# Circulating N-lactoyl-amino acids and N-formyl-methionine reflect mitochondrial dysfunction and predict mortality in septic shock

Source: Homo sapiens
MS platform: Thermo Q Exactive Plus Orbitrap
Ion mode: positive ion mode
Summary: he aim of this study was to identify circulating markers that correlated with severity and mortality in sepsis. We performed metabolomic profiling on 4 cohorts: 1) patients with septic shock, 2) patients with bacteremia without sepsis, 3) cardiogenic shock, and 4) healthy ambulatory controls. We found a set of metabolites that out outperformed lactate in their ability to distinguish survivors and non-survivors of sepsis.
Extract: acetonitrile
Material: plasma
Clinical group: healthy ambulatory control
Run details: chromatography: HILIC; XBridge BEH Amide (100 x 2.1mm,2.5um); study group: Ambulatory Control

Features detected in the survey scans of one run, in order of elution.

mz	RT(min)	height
145.032	3.69	5.4e4
226.107	3.69	5.1e4
870.079	3.69	5.0e4
552.559	3.69	4.7e4
878.066	3.69	4.7e4
473.554	3.69	4.2e4
399.041	3.69	4.2e4
95.013	3.69	4.2e4
243.134	3.71	1.0e6
74.096	3.71	7.2e5
144.066	3.71	5.8e5
127.050	3.71	5.2e5
76.039	3.71	2.9e5
134.060	3.71	2.1e5
128.045	3.71	2.1e5
192.065	3.71	2.0e5
124.039	3.71	1.7e5
404.101	3.71	1.7e5
111.044	3.71	1.1e5
126.022	3.71	1.0e5
90.055	3.71	8.2e4
264.054	3.71	6.1e4
93.065	3.71	6.0e4
168.033	3.71	5.6e4
198.043	3.71	5.0e4
173.092	3.71	4.8e4
712.567	3.71	4.6e4
302.122	3.71	4.4e4
217.107	3.73	8.3e5
155.056	3.73	7.1e5
452.191	3.73	5.7e5
188.128	3.73	4.0e5
235.118	3.73	3.6e5
114.055	3.73	3.6e5
272.186	3.73	3.6e5
146.081	3.73	2.7e5
142.123	3.73	2.4e5
173.081	3.73	2.3e5
252.144	3.73	2.3e5
182.081	3.73	2.2e5
160.097	3.73	2.1e5
204.087	3.73	1.6e5
86.060	3.73	1.6e5
500.285	3.73	1.4e5
141.066	3.73	1.4e5
98.060	3.73	1.4e5
158.081	3.73	1.4e5
224.092	3.73	1.4e5
168.066	3.73	1.2e5
174.076	3.73	1.2e5
137.071	3.73	1.2e5
138.055	3.73	1.1e5
168.102	3.73	1.1e5
153.091	3.73	1.1e5
203.048	3.73	1.0e5
100.039	3.73	9.2e4
151.039	3.73	8.6e4
301.118	3.73	8.4e4
118.050	3.73	8.2e4
125.096	3.73	8.2e4
190.107	3.73	8.0e4
239.091	3.73	6.8e4
191.081	3.73	6.8e4
113.071	3.73	6.3e4
185.117	3.73	6.0e4
154.050	3.73	6.0e4
167.107	3.73	5.8e4
140.046	3.73	4.9e4
337.176	3.73	4.6e4
97.065	3.73	4.4e4
255.098	3.75	3.3e5
153.041	3.75	2.8e5
182.048	3.75	2.6e5
170.970	3.75	1.5e5
123.055	3.75	1.0e5
238.107	3.75	9.9e4
190.144	3.75	7.0e4
107.086	3.75	6.3e4
126.055	3.75	6.2e4
178.090	3.75	5.8e4
187.071	3.75	5.1e4
271.092	3.77	6.0e5
258.170	3.77	3.4e5
85.028	3.77	2.3e5
361.166	3.77	1.9e5
230.102	3.77	1.3e5
102.066	3.77	1.2e5
160.060	3.77	8.8e4
528.280	3.77	6.8e4
229.155	3.77	6.6e4
344.139	3.77	6.1e4
131.058	3.77	5.7e4
183.069	3.77	4.4e4
282.134	3.77	4.1e4
497.051	3.79	5.2e5
254.220	3.79	4.4e5
466.316	3.79	3.9e5
150.113	3.79	2.1e5
175.071	3.79	2.0e5
448.306	3.79	1.5e5
